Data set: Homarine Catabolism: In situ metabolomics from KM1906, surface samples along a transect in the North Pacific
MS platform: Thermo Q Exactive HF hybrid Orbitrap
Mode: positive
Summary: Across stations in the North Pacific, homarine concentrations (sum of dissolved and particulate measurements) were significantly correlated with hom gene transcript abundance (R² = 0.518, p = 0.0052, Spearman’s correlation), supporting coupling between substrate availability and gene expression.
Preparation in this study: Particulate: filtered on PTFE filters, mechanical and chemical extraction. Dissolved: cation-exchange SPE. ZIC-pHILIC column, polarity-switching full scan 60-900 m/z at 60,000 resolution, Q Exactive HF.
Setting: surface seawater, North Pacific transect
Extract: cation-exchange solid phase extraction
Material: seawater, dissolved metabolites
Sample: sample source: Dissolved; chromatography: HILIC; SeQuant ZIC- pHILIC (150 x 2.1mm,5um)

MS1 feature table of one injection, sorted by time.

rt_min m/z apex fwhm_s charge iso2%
4.69 150.027 2.7e4 65 - -
4.69 105.034 2.2e4 109 - -
4.69 130.065 2.1e4 14 - -
4.69 209.013 2.0e4 90 - -
4.69 134.118 1.8e4 30 - -
4.69 200.968 1.6e4 10 - -
4.70 147.055 3.7e4 33 - -
4.70 164.054 3.0e4 38 - -
4.70 106.066 2.3e4 29 - -
4.70 137.057 2.1e4 16 - -
4.70 150.055 1.9e4 30 - -
4.72 137.071 1.9e4 19 - -
4.72 71.050 1.8e4 8 - -
4.72 140.082 1.8e4 9 - -
4.72 139.075 1.6e4 8 - -
4.73 62.982 7.9e4 113 - -
4.73 314.147 2.5e4 34 - -
4.73 70.041 1.6e4 13 - -
4.75 200.128 3.6e4 74 - -
4.75 71.069 2.5e4 166 - -
4.75 126.078 1.8e4 9 - -
4.75 150.128 1.8e4 34 - -
4.76 208.935 2.2e4 21 - -
4.76 104.107 1.9e4 69 - -
4.76 120.081 1.9e4 8 - -
4.76 246.243 1.9e4 13 - -
4.76 202.144 1.7e4 11 - -
4.76 133.064 1.7e4 10 - -
4.78 216.095 3.0e4 30 - -
4.78 141.091 1.9e4 45 - -
4.79 125.082 2.5e4 65 - -
4.79 273.976 2.1e4 29 - -
4.79 199.054 1.9e4 109 - -
4.79 322.910 1.8e4 27 - -
4.79 185.154 1.6e4 16 - -
4.79 259.170 1.6e4 6 - -
4.79 186.008 1.5e4 8 - -
4.81 145.040 3.2e4 39 - -
4.81 680.480 2.8e4 56 - -
4.81 186.149 2.3e4 41 - -
4.81 77.039 2.2e4 181 - -
4.81 185.092 2.0e4 26 - -
4.81 256.059 1.7e4 45 - -
4.81 278.211 1.6e4 30 - -
4.81 169.086 1.5e4 8 - -
4.81 179.064 1.5e4 46 - -
4.81 213.094 1.5e4 17 - -
4.82 492.324 6.5e4 255 - -
4.82 239.128 2.0e4 19 - -
4.82 165.139 2.0e4 32 - -
4.82 101.079 1.7e4 37 - -
4.82 192.123 1.7e4 11 - -
4.82 138.091 1.6e4 7 - -
4.84 136.062 7.3e4 32 - -
4.84 243.207 2.2e4 58 - -
4.84 533.281 2.0e4 6 - -
4.86 366.373 2.4e4 7 - -
4.86 227.488 2.0e4 23 - -
4.86 158.096 1.7e4 36 - -
4.86 526.432 1.6e4 9 - -
4.86 84.045 1.5e4 17 - -
4.87 97.042 5.4e4 26 - -
4.87 187.126 2.2e4 37 - -
4.87 230.175 1.8e4 8 - -
4.87 142.004 1.5e4 37 - -
4.89 438.379 2.0e4 81 - -
4.89 198.113 2.0e4 8 - -
4.89 227.201 1.9e4 24 - -
4.89 198.149 1.9e4 45 - -
4.89 306.181 1.8e4 29 - -
4.89 153.127 1.6e4 8 - -
4.89 183.161 1.5e4 11 - -
4.90 189.149 1.5e4 12 - -
4.92 171.138 3.7e4 129 - -
4.92 358.234 2.4e4 50 - -
4.92 152.128 1.5e4 23 - -
4.92 164.107 1.5e4 4 - -
4.93 141.113 6.9e4 30 - -
4.93 708.512 3.8e4 124 1 -
4.93 166.086 1.8e4 33 - -
4.95 251.223 2.0e4 17 - -
4.95 193.095 1.9e4 57 - -
4.95 104.037 1.5e4 21 - -
4.96 399.109 4.9e4 22 - -
4.96 203.045 3.8e4 26 - -
4.96 113.071 2.1e4 8 - -
4.96 111.081 1.7e4 25 - -
4.96 183.102 1.7e4 23 - -
4.96 570.843 1.7e4 21 - -
4.96 275.277 1.7e4 27 - -
4.96 115.050 1.6e4 7 - -
4.96 170.081 1.5e4 17 - -
4.98 469.938 2.2e4 67 - -
4.98 213.160 1.7e4 32 - -
4.98 228.123 1.6e4 4 - -
4.98 378.906 1.6e4 17 - -
4.98 148.039 1.5e4 14 - -
4.99 140.011 2.0e4 14 - -
4.99 158.081 1.5e4 26 - -
4.99 170.154 1.5e4 31 - -
5.01 340.348 2.1e4 102 - -
5.01 275.175 2.0e4 24 - -
5.03 131.043 3.5e4 21 - -
5.03 108.045 1.7e4 29 - -
5.03 485.865 1.7e4 16 - -
5.04 160.133 2.2e4 85 - -
5.04 105.070 1.9e4 21 - -
5.06 196.957 2.5e4 24 - -
5.06 208.935 1.8e4 21 - -
5.07 277.922 4.3e4 29 - -
5.07 300.998 4.0e4 20 - -
5.07 199.049 2.2e4 73 - -
5.07 450.184 1.7e4 8 - -
5.09 192.944 6.6e4 31 - -
5.09 148.993 4.9e4 28 - -
5.09 427.108 3.0e4 29 - -
5.09 385.976 2.1e4 16 - -
5.09 115.076 2.1e4 44 - -
5.09 139.075 1.7e4 14 - -
5.09 95.019 1.6e4 48 - -
5.09 93.070 1.6e4 8 - -
5.09 168.066 1.5e4 10 - -
5.10 521.359 3.2e4 22 - -
5.10 154.119 2.7e4 17 - -
5.10 228.123 1.9e4 10 - -
5.10 157.170 1.8e4 29 - -
5.10 182.081 1.6e4 21 - -
5.10 330.264 1.6e4 7 - -
5.12 194.959 3.1e4 20 - -
5.12 212.165 1.6e4 7 - -
5.13 362.900 2.3e4 23 - -
5.15 520.355 8.4e4 25 - -
5.15 117.066 3.0e4 29 - -
5.15 100.040 2.5e4 42 - -
5.16 239.081 2.2e4 23 - -
5.18 285.200 5.6e4 63 - -
5.18 342.107 4.4e4 212 - -
5.18 187.050 2.7e4 29 - -
5.18 230.045 1.5e4 16 - -
5.20 312.229 3.0e4 36 - -
5.20 202.144 1.6e4 10 - -
5.20 194.997 1.5e4 28 - -
5.21 262.144 2.5e4 84 - -
5.21 227.201 1.9e4 7 - -
5.21 113.071 1.8e4 16 - -
5.21 109.065 1.8e4 7 - -
5.23 319.055 5.1e4 38 - -
5.23 120.056 4.4e4 14 - -
5.23 85.051 4.4e4 13 - -
5.23 96.056 4.3e4 26 - -
5.23 69.045 4.0e4 6 - -
5.23 114.067 3.7e4 24 - -
5.23 216.020 3.7e4 22 - -
5.23 97.051 3.4e4 18 - -
5.23 84.056 3.2e4 8 - -
5.23 180.102 2.0e4 19 - -
5.23 143.107 2.0e4 35 - -
5.24 147.080 3.1e4 24 - -
5.24 318.300 2.0e4 14 - -
5.24 192.123 1.8e4 17 - -
5.24 262.238 1.6e4 6 - -
5.26 153.077 2.0e4 34 - -
5.26 120.081 1.7e4 7 - -
5.26 239.149 1.6e4 7 - -
5.27 101.108 2.8e4 170 - -
5.27 148.112 2.5e4 21 - -
5.27 126.128 1.7e4 31 - -
5.29 134.090 5.3e4 8 - -
5.29 123.056 2.9e4 25 - -
5.29 159.022 2.7e4 8 - -
5.29 371.327 2.2e4 18 - -
5.29 127.075 1.9e4 6 - -
5.29 284.295 1.8e4 16 - -
5.29 289.248 1.7e4 17 - -
5.29 219.047 1.7e4 34 - -
5.29 234.134 1.5e4 9 - -
5.30 84.058 3.4e4 52 - -
5.30 489.010 1.8e4 18 - -
5.30 127.112 1.6e4 6 - -
5.30 82.066 1.5e4 5 - -
5.32 404.032 3.6e4 32 - -
5.32 112.087 3.5e4 33 - -
5.32 172.153 2.6e4 93 - -
5.32 343.154 2.4e4 30 - -
5.32 222.112 2.0e4 17 - -
5.32 288.253 1.9e4 12 - -
5.32 186.087 1.8e4 5 - -
5.32 128.143 1.7e4 18 - -
5.32 366.373 1.7e4 21 - -
5.33 183.169 2.4e4 24 - -
5.33 160.097 2.3e4 65 - -
5.33 117.102 2.3e4 15 - -
5.33 159.030 2.0e4 18 - -
5.33 136.076 1.8e4 58 - -
5.35 432.238 2.1e4 26 - -
5.35 181.015 2.1e4 26 - -
5.35 139.112 1.9e4 85 - -
5.35 140.011 1.9e4 12 - -
5.36 185.165 3.3e4 46 - -
5.36 218.211 2.4e4 28 - -
5.36 356.279 2.4e4 137 - -
5.36 150.128 2.1e4 10 - -
5.36 208.170 2.0e4 42 - -
5.36 184.038 1.8e4 31 - -
5.36 268.154 1.7e4 10 - -
5.38 125.090 6.4e4 171 - -
5.38 68.050 2.8e4 73 - -
5.38 75.094 2.7e4 13 - -
5.38 339.088 2.6e4 26 - -
5.38 183.186 2.3e4 40 - -
5.38 161.093 2.2e4 12 - -
5.38 79.042 2.1e4 9 - -
5.38 104.037 1.8e4 15 - -
5.39 97.992 2.2e4 8 - -
5.39 130.065 2.2e4 23 - -
5.39 84.045 1.7e4 15 - -
5.39 185.117 1.7e4 6 - -
5.41 133.084 4.0e4 39 - -
5.41 113.046 2.8e4 14 - -
5.41 428.276 2.3e4 37 - -
5.41 246.243 2.2e4 30 - -
5.41 394.353 2.0e4 9 - -
5.41 108.045 2.0e4 16 - -
5.42 324.217 3.3e4 18 - -
5.42 493.327 2.3e4 35 - -
5.42 98.088 2.2e4 16 - -
5.44 134.090 8.3e4 28 - -
5.44 290.269 5.8e4 17 - -
5.44 182.109 5.5e4 8 - -
5.44 217.089 4.5e4 38 - -
5.44 132.066 3.3e4 26 - -
5.44 156.991 2.7e4 23 - -
5.44 240.232 2.6e4 13 - -
5.44 113.079 2.4e4 13 - -
5.44 213.065 2.2e4 10 - -
5.44 186.185 2.1e4 50 - -
5.44 126.066 2.1e4 63 - -
5.46 191.128 1.8e4 6 - -
5.47 91.030 8.1e4 245 - -
5.47 127.075 2.5e4 5 - -
5.47 141.983 2.4e4 32 - -
5.49 358.201 6.8e4 169 - -
5.49 141.508 5.8e4 31 - -
5.49 225.135 3.1e4 15 - -
5.49 77.039 2.0e4 10 - -
5.50 140.641 5.8e4 30 - -
5.50 151.091 3.9e4 37 - -
5.50 226.053 3.5e4 20 - -
5.50 265.177 2.9e4 27 - -
5.50 225.066 2.7e4 21 - -
5.50 340.348 1.8e4 9 - -
5.52 199.054 2.0e4 27 - -
5.53 66.035 2.8e4 56 - -
5.53 343.154 2.5e4 15 - -
5.53 183.149 2.4e4 9 - -
5.55 332.186 3.3e4 67 - -
5.55 84.081 2.1e4 6 - -
5.58 143.081 6.8e4 30 - -
5.58 336.326 6.0e4 390 - -
5.58 216.066 2.8e4 5 - -
5.58 193.133 2.3e4 7 - -
5.58 251.223 2.3e4 10 - -
5.59 144.084 8.4e4 31 - -
5.59 243.055 3.5e4 18 - -
5.59 188.128 3.4e4 14 - -
5.61 180.096 5.9e4 25 - -
5.61 420.332 4.0e4 51 - -
5.61 227.486 3.9e4 28 - -
5.61 151.112 3.2e4 13 - -
5.61 148.112 3.0e4 19 - -
5.61 286.212 2.9e4 55 - -
5.61 114.105 2.7e4 8 - -
5.62 226.160 6.0e4 29 - -
5.62 392.288 3.9e4 47 - -
5.62 96.077 3.4e4 22 - -
5.62 229.072 3.1e4 29 - -
5.62 273.253 2.7e4 7 - -
5.62 117.066 2.1e4 10 - -
5.62 133.063 2.1e4 5 - -
5.64 313.996 5.5e4 128 - -
5.64 207.018 5.1e4 101 - -
5.64 105.045 4.4e4 93 - -
5.64 144.081 4.0e4 40 - -
5.65 314.147 3.2e4 15 - -
5.65 114.067 2.8e4 34 - -
5.65 89.060 2.7e4 9 - -
5.65 208.181 2.6e4 7 - -
5.67 119.061 6.6e4 33 - -
5.67 158.137 2.9e4 79 - -
5.67 360.180 2.8e4 76 - -
5.67 155.107 2.0e4 9 - -
5.68 200.133 6.5e4 32 - -
5.68 357.098 3.5e4 33 - -
5.68 127.050 3.5e4 52 - -
5.68 230.045 2.5e4 46 - -
5.68 117.102 2.2e4 18 - -
5.68 183.160 2.0e4 5 - -
5.71 424.263 5.6e4 25 - -
5.71 198.128 3.5e4 17 - -
5.71 324.217 3.2e4 17 - -
5.73 208.935 2.5e4 7 - -
5.74 343.295 5.9e4 140 - -
5.74 536.166 3.7e4 21 - -
5.74 244.264 3.6e4 33 - -
5.74 288.290 2.9e4 87 - -
5.76 340.268 6.4e4 316 - -
5.76 78.034 4.1e4 7 - -
5.76 121.072 2.8e4 18 - -
5.76 680.481 2.8e4 28 1 -
5.76 286.213 2.6e4 82 - -
5.76 186.087 2.4e4 8 - -
5.76 425.266 1.8e4 7 - -
5.76 432.238 1.7e4 33 - -
5.78 384.358 4.6e4 82 - -
5.78 246.243 2.9e4 10 - -
5.78 356.880 2.8e4 7 - -
5.78 136.101 2.7e4 6 - -
5.78 262.144 2.6e4 98 - -
5.78 194.998 2.5e4 11 - -
5.78 302.305 2.2e4 11 - -
5.78 209.013 2.1e4 27 - -
5.81 199.049 2.5e4 20 - -
5.81 275.176 2.0e4 16 - -
5.81 104.037 1.8e4 23 - -
5.81 153.127 1.8e4 10 - -
5.82 216.095 4.2e4 15 - -
5.82 140.143 2.9e4 24 - -
5.82 108.045 2.4e4 31 - -
5.82 475.298 2.0e4 54 - -
5.82 139.112 1.7e4 9 - -
5.82 79.042 1.6e4 5 - -
5.84 239.128 2.5e4 6 - -
5.84 155.107 2.4e4 12 - -
5.84 401.887 1.9e4 6 - -
5.84 95.019 1.6e4 21 - -
5.85 339.088 2.9e4 18 - -
5.85 384.146 2.3e4 8 - -
5.85 186.149 2.0e4 60 - -
5.87 167.107 2.8e4 21 - -
5.87 126.055 2.6e4 14 - -
5.87 180.982 2.2e4 39 - -
5.87 148.035 2.0e4 11 - -
5.87 119.086 1.6e4 7 - -
5.87 482.406 1.5e4 26 - -
5.88 102.067 5.8e4 27 - -
5.88 256.264 5.5e4 45 - -
5.88 166.086 3.9e4 24 - -
5.88 356.881 3.0e4 3 - -
5.88 173.130 2.2e4 33 - -
5.88 394.353 1.8e4 27 - -
5.88 141.983 1.8e4 8 - -
5.88 137.107 1.8e4 11 - -
5.88 114.105 1.8e4 56 - -
5.90 188.128 2.4e4 32 - -
5.90 218.211 1.8e4 76 - -
5.91 398.374 2.9e4 20 - -
5.91 84.058 2.7e4 14 - -
5.91 183.149 2.6e4 27 - -
5.91 278.211 1.6e4 31 - -
5.91 428.276 1.5e4 40 - -
5.91 136.076 1.5e4 5 - -
5.93 388.212 2.6e4 24 - -
5.93 200.128 1.9e4 54 - -
5.93 62.044 1.6e4 13 - -
5.93 242.158 1.6e4 9 - -
5.95 170.118 2.6e4 40 - -
5.95 127.125 2.4e4 32 - -
5.95 227.201 2.2e4 77 - -
5.95 143.107 2.1e4 13 - -
5.95 334.311 1.9e4 31 - -
5.95 171.102 1.9e4 7 - -
5.95 318.300 1.8e4 38 - -
5.96 222.113 1.7e4 32 - -
5.98 71.069 2.4e4 49 - -
5.98 122.060 1.9e4 15 - -
5.98 113.060 1.8e4 14 - -
5.98 288.253 1.8e4 15 - -
5.98 157.170 1.5e4 12 - -
5.99 195.027 5.8e4 30 - -
5.99 438.379 1.9e4 25 - -
6.01 497.970 1.8e4 13 - -
6.01 330.264 1.5e4 7 - -
6.02 263.041 1.5e4 18 - -
6.02 139.075 1.5e4 10 - -
6.04 236.952 1.8e4 24 - -
6.04 133.064 1.5e4 12 - -
6.05 123.056 2.0e4 15 - -
6.05 306.181 1.6e4 42 - -
6.05 381.384 1.6e4 13 - -
6.05 358.234 1.6e4 9 - -
6.05 126.066 1.5e4 20 - -
6.05 210.028 1.5e4 15 - -
6.07 84.058 2.4e4 7 - -
6.07 249.185 1.6e4 7 - -
6.09 139.112 1.9e4 58 - -
6.09 288.113 1.8e4 43 - -
6.10 126.055 4.7e4 13 - -
6.12 289.248 3.0e4 88 - -
6.12 191.128 2.1e4 79 - -
6.12 356.280 2.0e4 28 - -
